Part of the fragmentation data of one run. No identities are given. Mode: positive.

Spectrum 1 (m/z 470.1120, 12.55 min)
59.991  1
93.077  1
116.058  2
172.120  1
356.052  1
470.114  100

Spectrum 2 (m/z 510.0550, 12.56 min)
328.905  17
330.903  6
368.921  18
370.921  12
414.140  21
426.028  8
468.042  100
469.046  16
470.040  47
510.054  20

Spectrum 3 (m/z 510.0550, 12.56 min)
328.903  18
330.902  7
368.923  21
370.921  9
414.142  22
426.030  6
468.042  100
469.042  16
470.041  50
510.053  20

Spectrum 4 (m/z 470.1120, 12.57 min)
105.075  1
116.056  1
172.124  2
208.177  1
265.106  1
369.198  1
428.101  1
431.369  2
432.345  1
470.113  100

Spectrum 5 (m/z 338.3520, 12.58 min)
83.088  3
88.080  11
102.096  9
116.112  3
256.272  100
257.274  16

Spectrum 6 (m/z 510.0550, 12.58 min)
328.902  16
330.900  8
368.923  17
370.922  11
414.141  25
426.028  7
468.042  100
469.044  18
470.041  50
510.054  22

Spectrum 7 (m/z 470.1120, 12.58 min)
116.059  1
133.109  1
145.108  1
165.066  1
172.118  1
279.010  1
326.962  1
428.103  1
454.126  1
470.113  100

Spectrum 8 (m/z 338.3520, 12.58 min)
83.091  3
88.080  13
95.090  3
102.095  9
116.111  4
256.272  100
257.274  13

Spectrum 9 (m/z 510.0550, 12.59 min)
328.903  18
330.898  7
368.923  15
370.919  8
414.141  23
426.031  7
468.042  100
469.045  16
470.042  52
510.054  21

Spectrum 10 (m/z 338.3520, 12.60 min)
83.088  4
88.080  13
102.096  9
256.272  100
257.275  14

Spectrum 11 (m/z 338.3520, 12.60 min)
81.074  4
83.089  7
88.080  15
91.058  3
97.105  4
102.095  14
107.089  4
116.112  5
256.272  100
257.275  12

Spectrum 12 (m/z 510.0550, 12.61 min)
328.905  20
330.899  7
368.921  18
370.921  9
414.140  26
426.029  6
468.043  100
469.045  17
470.041  54
510.053  25

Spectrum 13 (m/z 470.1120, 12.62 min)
95.091  1
116.060  1
172.119  3
212.233  1
230.254  1
326.974  1
328.983  1
428.087  1
431.365  1
470.112  100

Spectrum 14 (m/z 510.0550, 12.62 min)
328.903  15
330.900  8
368.922  20
370.920  6
414.143  21
426.026  8
468.043  100
469.043  18
470.040  54
510.054  23

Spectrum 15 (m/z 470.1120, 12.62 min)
81.073  1
97.109  1
107.097  1
141.008  2
172.121  2
214.069  1
299.372  1
428.106  2
436.112  1
470.113  100

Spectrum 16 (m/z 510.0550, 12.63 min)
328.903  16
330.901  8
368.920  17
370.919  10
414.143  28
468.043  100
469.046  18
470.039  60
471.046  8
510.054  22

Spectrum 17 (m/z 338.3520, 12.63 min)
69.073  15
83.090  16
88.080  13
93.074  12
95.089  12
97.107  14
102.094  14
109.106  12
256.272  100
257.277  17

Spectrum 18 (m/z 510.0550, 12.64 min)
328.904  18
330.905  9
368.921  18
370.920  8
414.141  23
468.042  100
469.045  19
470.039  56
471.043  6
510.054  21

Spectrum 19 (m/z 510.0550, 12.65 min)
328.905  18
330.899  8
368.922  17
370.922  10
414.143  21
415.147  7
468.042  100
469.046  16
470.040  50
510.055  22

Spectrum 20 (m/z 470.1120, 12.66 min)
116.056  1
121.016  1
172.117  3
288.018  1
343.178  1
410.726  1
428.094  1
429.091  1
430.087  1
470.114  100

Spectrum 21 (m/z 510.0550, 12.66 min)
328.902  17
330.900  8
368.921  16
370.918  11
414.141  24
468.042  100
469.044  14
470.040  50
471.038  10
510.053  21

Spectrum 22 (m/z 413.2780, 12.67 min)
116.057  63
133.018  22
171.013  22
189.021  73
230.261  18
243.025  17
301.151  100
315.014  21
327.950  22
413.278  49

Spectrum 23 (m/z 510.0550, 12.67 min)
328.902  17
330.903  11
368.921  17
370.921  11
414.142  24
415.144  5
468.042  100
469.046  16
470.040  52
510.057  19

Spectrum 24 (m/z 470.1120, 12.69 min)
93.075  1
116.056  1
134.067  1
172.123  1
177.175  1
190.111  1
255.176  1
328.980  2
418.973  1
470.113  100

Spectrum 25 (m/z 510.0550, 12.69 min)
328.902  20
330.899  7
368.921  18
370.917  9
414.143  28
426.030  11
468.043  100
469.045  18
470.041  48
510.052  18

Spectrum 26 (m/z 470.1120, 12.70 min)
93.074  2
95.096  1
116.058  1
119.085  1
147.080  1
172.127  1
177.077  1
296.124  1
428.097  4
470.113  100

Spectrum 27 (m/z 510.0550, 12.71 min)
328.905  13
368.922  19
370.917  7
414.142  25
415.146  8
426.035  7
468.042  100
469.043  16
470.039  62
510.053  23

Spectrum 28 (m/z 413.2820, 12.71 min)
73.050  7
171.013  34
189.021  100
221.967  9
301.151  65
302.159  15
326.976  32
327.971  13
328.024  10
413.281  41

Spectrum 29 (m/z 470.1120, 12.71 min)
81.075  1
116.058  1
172.122  4
197.062  2
233.111  1
326.971  1
353.879  1
428.098  1
464.422  1
470.114  100

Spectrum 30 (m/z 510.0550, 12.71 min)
328.902  18
368.923  18
370.919  12
414.141  23
415.146  7
468.041  100
469.046  18
470.040  51
471.046  6
510.053  19

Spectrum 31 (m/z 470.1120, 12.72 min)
88.082  1
114.099  1
116.056  1
119.089  1
172.124  2
174.118  2
176.129  1
345.004  1
416.997  1
470.112  100

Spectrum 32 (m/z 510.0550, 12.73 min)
328.903  21
330.900  8
368.921  15
370.921  10
414.142  24
426.029  5
468.042  100
469.045  18
470.041  53
510.052  25

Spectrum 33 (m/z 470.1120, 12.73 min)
116.057  2
118.049  1
128.146  2
137.014  1
172.121  2
348.177  3
386.099  1
429.102  1
453.356  1
470.113  100

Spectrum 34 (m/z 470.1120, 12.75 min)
81.070  1
88.078  1
116.057  2
139.075  1
145.106  1
172.118  2
261.041  3
370.991  1
428.112  1
470.113  100

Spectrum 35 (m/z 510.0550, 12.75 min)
328.903  21
330.900  12
368.922  19
370.922  10
414.141  20
426.029  8
468.042  100
469.045  17
470.038  67
510.050  27

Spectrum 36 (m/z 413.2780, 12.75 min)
88.025  27
93.073  12
116.055  50
171.010  49
189.019  100
301.151  56
301.173  10
302.154  25
326.980  26
413.278  24

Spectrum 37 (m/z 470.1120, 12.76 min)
88.080  2
109.104  1
116.058  3
119.090  1
145.101  1
146.109  1
326.963  2
341.988  1
428.099  1
470.113  100

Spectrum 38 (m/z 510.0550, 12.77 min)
328.905  23
368.920  20
370.917  18
414.138  24
426.027  10
468.042  100
469.043  17
470.041  47
471.045  8
510.054  25

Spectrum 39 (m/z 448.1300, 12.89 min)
141.984  9
224.968  7
266.981  10
292.986  8
364.107  15
388.105  10
390.090  15
406.119  100
407.122  21
408.116  11

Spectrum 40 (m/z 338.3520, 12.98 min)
69.074  39
79.058  45
81.073  65
83.089  100
93.074  85
95.089  68
97.070  47
97.106  64
107.091  59
109.105  33

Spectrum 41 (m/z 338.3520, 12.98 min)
69.074  52
79.058  55
81.074  66
83.089  100
93.074  80
95.090  90
97.069  45
97.105  75
107.090  53
121.106  38

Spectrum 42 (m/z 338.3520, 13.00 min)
69.073  47
79.058  47
81.074  66
83.090  100
93.074  77
95.090  71
97.069  37
97.105  68
107.090  59
121.106  41

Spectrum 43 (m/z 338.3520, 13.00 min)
69.073  71
79.058  49
81.074  71
83.090  100
93.074  86
95.090  88
97.069  47
97.105  72
107.090  60
109.106  38

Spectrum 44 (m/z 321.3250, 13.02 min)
79.059  47
81.073  80
83.091  60
93.072  58
95.090  100
97.103  39
109.105  77
248.996  64
265.031  65
281.056  47

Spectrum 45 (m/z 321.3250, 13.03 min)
69.074  43
79.059  40
81.073  100
83.091  42
93.073  27
95.089  94
107.090  36
248.994  70
265.028  45
281.058  32

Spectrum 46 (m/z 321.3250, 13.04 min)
77.042  37
79.058  52
81.074  61
83.089  79
93.075  52
95.091  100
109.106  59
248.995  95
265.027  89
281.058  84

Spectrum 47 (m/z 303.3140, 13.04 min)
77.044  34
79.058  28
91.056  53
93.074  100
95.091  49
105.076  27
107.089  37
121.109  37
149.140  21
249.000  35

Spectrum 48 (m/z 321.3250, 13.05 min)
67.057  24
79.059  33
81.072  40
83.088  43
91.058  29
93.075  40
95.088  48
107.091  27
248.995  100
265.030  40

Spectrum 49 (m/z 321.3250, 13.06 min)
79.059  19
81.073  40
83.088  20
93.073  32
95.088  52
97.066  21
248.995  100
265.028  30
281.059  26
282.061  26

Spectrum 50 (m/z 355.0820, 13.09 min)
73.053  43
88.025  27
88.081  13
102.052  15
116.063  12
250.974  100
252.959  63
267.012  56
268.012  13
310.339  18

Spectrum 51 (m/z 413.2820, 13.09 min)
73.050  28
88.023  11
116.055  70
171.012  32
172.121  12
173.137  11
189.023  100
301.151  92
302.149  39
326.976  18

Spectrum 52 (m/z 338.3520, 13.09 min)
69.074  68
79.058  51
81.074  70
83.090  100
91.059  50
93.074  97
95.090  90
97.069  45
97.105  92
107.089  68

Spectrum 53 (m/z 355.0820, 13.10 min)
73.051  85
88.024  16
116.058  29
250.976  96
251.976  24
252.959  47
253.961  17
267.008  100
268.016  31
269.012  15

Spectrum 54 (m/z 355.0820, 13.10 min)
73.051  100
116.054  19
165.972  16
222.942  15
250.975  87
251.976  25
252.954  27
267.005  85
268.006  23
268.995  44

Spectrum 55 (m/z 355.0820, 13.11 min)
73.051  100
222.943  19
250.977  98
251.973  25
252.958  38
267.005  99
268.008  25
268.996  31
281.062  15
285.019  12

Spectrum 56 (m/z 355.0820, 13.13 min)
73.051  91
189.124  11
222.946  12
250.976  100
251.974  21
252.958  29
267.008  75
268.010  23
268.993  24
269.982  14

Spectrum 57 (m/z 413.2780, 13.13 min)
88.024  18
91.059  70
115.058  7
116.058  76
171.011  12
189.021  75
301.149  99
326.973  100
327.968  32
413.272  26

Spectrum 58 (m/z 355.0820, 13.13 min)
73.050  94
116.058  11
222.945  22
250.974  100
251.978  32
252.954  49
267.008  75
268.004  29
269.002  13
285.023  11

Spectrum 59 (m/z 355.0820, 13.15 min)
73.051  68
74.049  15
222.944  10
250.975  100
251.972  19
252.960  38
254.934  14
267.008  80
268.008  12
268.996  23

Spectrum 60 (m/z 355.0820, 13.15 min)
73.051  76
222.944  9
250.975  100
251.976  21
252.959  53
254.938  18
267.007  83
268.009  21
268.993  23
269.992  7
